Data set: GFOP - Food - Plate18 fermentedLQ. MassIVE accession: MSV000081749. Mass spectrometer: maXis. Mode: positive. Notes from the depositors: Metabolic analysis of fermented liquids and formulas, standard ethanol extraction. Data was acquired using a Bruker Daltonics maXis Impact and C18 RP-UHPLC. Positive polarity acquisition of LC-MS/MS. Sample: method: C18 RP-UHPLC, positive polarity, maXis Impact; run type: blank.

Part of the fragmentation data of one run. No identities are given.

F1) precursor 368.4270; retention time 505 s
MZ: 368.4256 324.3258
Abundance: 100 15

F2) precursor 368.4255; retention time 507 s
MZ: 368.4260 325.3221 324.3267
Abundance: 100 5 22

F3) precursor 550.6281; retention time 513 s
MZ: 550.6272
Abundance: 100

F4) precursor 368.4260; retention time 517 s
MZ: 368.4244 324.3232
Abundance: 100 12

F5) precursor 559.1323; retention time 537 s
MZ: 559.1308 358.0686 357.0704 356.0696 355.0677 301.0602 300.0645 299.0616 287.0096 227.0411 226.0453 225.0592 224.0648 223.0635
Abundance: 100 6 15 5 6 8 3 8 5 6 3 9 5 10

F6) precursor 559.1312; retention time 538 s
MZ: 559.1326 358.0715 357.0692 356.0703 355.0674 301.0573 300.0628 299.0593 287.0063 227.0408 225.0587 224.0584 223.0662
Abundance: 100 8 22 7 6 11 13 12 9 5 20 10 11

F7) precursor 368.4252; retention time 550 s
MZ: 368.4258 324.3276
Abundance: 100 19

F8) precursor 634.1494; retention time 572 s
MZ: 634.1489 359.0702 358.0668 357.0693 356.0709 355.0701 301.0606 300.0621 299.0627 287.0061 227.0408 225.0581 224.0623 223.0633
Abundance: 100 4 9 13 10 4 6 3 5 4 4 6 5 5

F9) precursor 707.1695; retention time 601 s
MZ: 707.1688 373.1016 361.0268 360.0281 359.0276 357.0681 356.0718 355.0670 301.0611 300.0664 299.0612 285.0110 225.0451 223.0628
Abundance: 100 5 5 5 5 15 9 8 4 4 10 4 4 8

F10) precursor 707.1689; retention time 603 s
MZ: 707.1697 361.0261 359.0302 358.0676 357.0659 356.0710 355.0685 301.0612 300.0586 299.0607 287.0062 285.0097 225.0533 223.0614
Abundance: 100 8 5 4 14 10 9 4 6 9 3 7 6 9

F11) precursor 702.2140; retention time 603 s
MZ: 429.0907 373.0892 371.1007 360.0277 359.0291 357.0691 356.0721 355.0709 300.0652 299.0611 297.0829 285.0096 225.0451 223.0634
Abundance: 19 15 27 16 58 13 28 100 21 60 14 31 28 61

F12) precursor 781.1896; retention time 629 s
MZ: 781.1878 373.0992 361.0271 360.0277 359.0282 358.0678 357.0683 356.0706 355.0697 301.0596 300.0612 299.0623 285.0111 223.0634
Abundance: 100 7 9 8 7 5 21 15 22 8 8 13 8 10

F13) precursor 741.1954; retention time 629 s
MZ: 415.0367 360.0297 359.0291 355.0697 344.9754 301.0597 300.0637 299.0619 285.0114 281.0518 239.0955 225.0430 167.0559 149.0441
Abundance: 28 19 54 22 13 15 30 100 13 17 35 25 44 22

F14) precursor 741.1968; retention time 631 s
MZ: 415.0390 360.0278 359.0273 355.0717 344.9748 301.0588 300.0638 299.0625 285.0107 281.0510 239.0950 225.0433 167.0554 149.0442
Abundance: 23 21 53 16 20 14 29 100 14 15 37 33 39 31

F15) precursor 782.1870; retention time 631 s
MZ: 782.1862 432.0866 373.0988 361.0303 360.0243 359.0309 358.0767 357.0655 356.0703 355.0717 301.0636 300.0580 299.0605 223.0653
Abundance: 100 6 6 5 6 5 8 14 10 9 7 5 8 7

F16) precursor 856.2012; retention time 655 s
MZ: 856.2050 431.0880 430.0859 373.0970 372.1031 361.0243 359.0302 358.0651 357.0686 356.0705 355.0684 301.0596 299.0628 223.0629
Abundance: 100 11 10 14 10 10 10 11 25 23 22 10 13 12

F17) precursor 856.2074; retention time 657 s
MZ: 856.2083 431.0855 429.0883 373.0967 371.1011 361.0242 359.0282 358.0669 357.0671 356.0702 355.0697 300.0618 299.0623 223.0631
Abundance: 100 11 9 15 9 11 12 12 32 25 31 10 18 10

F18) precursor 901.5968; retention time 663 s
MZ: 901.5961 899.6099 899.1233 879.1009 823.5354 707.4630 649.4232 592.3721 591.3842 533.3231 475.2852 417.2433 359.2022
Abundance: 100 4 5 3 4 4 3 3 5 3 5 3 3

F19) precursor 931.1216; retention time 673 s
MZ: 931.1193 929.1569 928.6376 928.1507 881.5727 823.5477 765.5075 707.4540 707.4184 649.4072 591.3688 533.3369 417.2469 157.1225
Abundance: 100 3 4 2 3 3 4 3 3 3 3 3 2 5

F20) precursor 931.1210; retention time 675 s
MZ: 931.1199 928.6334 928.1298 881.5870 823.5253 708.4573 707.4451 649.4117 591.3791 475.2856 359.2044 203.1313 200.1227 87.0461
Abundance: 100 3 4 3 4 3 3 3 3 6 3 4 3 5

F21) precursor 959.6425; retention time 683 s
MZ: 959.6390 957.6462 957.1600 956.6405 823.5382 708.4625 707.4609 649.4108 592.3685 591.3626 533.3324 475.2886 417.2524 307.2646
Abundance: 100 4 4 3 3 3 4 3 3 4 5 5 3 3

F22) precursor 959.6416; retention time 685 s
MZ: 959.6407 957.6595 956.6414 823.5367 765.4998 707.4549 649.4037 591.3698 533.3298 475.2890 200.1217 157.1221
Abundance: 100 5 4 4 4 5 4 4 4 5 3 2

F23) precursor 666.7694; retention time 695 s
MZ: 666.7710 652.4250 495.2626 475.2893 311.2980
Abundance: 100 7 8 10 9

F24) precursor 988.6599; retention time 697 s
MZ: 988.6602 986.6891 986.1730 824.5348 766.4985 765.4958 707.4467 649.4166 533.3306 475.2842 203.1258 200.1204 157.1240
Abundance: 100 7 7 5 4 4 4 5 5 4 3 3 4

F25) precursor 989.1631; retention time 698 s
MZ: 989.1620 987.1780 986.6838 881.5979 823.5274 765.4995 707.4490 649.4144 533.3326 475.2940 417.2437 200.1200 157.1239 99.0791
Abundance: 100 4 4 5 5 4 7 4 5 5 4 6 5 4

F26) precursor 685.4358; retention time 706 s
MZ: 685.4362
Abundance: 100

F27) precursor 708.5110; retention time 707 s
MZ: 705.4671 665.4584 664.4583 663.4505 609.3951 608.3922 607.3900 553.3350 552.3323 551.3287 497.2702 496.2723 495.2688 439.2027
Abundance: 5 6 33 76 11 43 96 8 34 100 6 15 48 10

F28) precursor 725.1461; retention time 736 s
MZ: 725.1459 710.1440 687.4482 686.4383 685.4368 533.3220 481.8178 481.3092 475.2914
Abundance: 67 6 5 47 100 5 5 8 5

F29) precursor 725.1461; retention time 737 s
MZ: 725.1507 722.4907 710.1371 709.8167 707.4597 687.4459 686.4381 685.4314 510.8329 226.9481
Abundance: 65 5 5 7 8 6 42 100 5 5

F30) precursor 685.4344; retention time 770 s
MZ: 685.4351 123.0434
Abundance: 100 5

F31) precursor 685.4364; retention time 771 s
MZ: 685.4381 425.2108
Abundance: 100 5
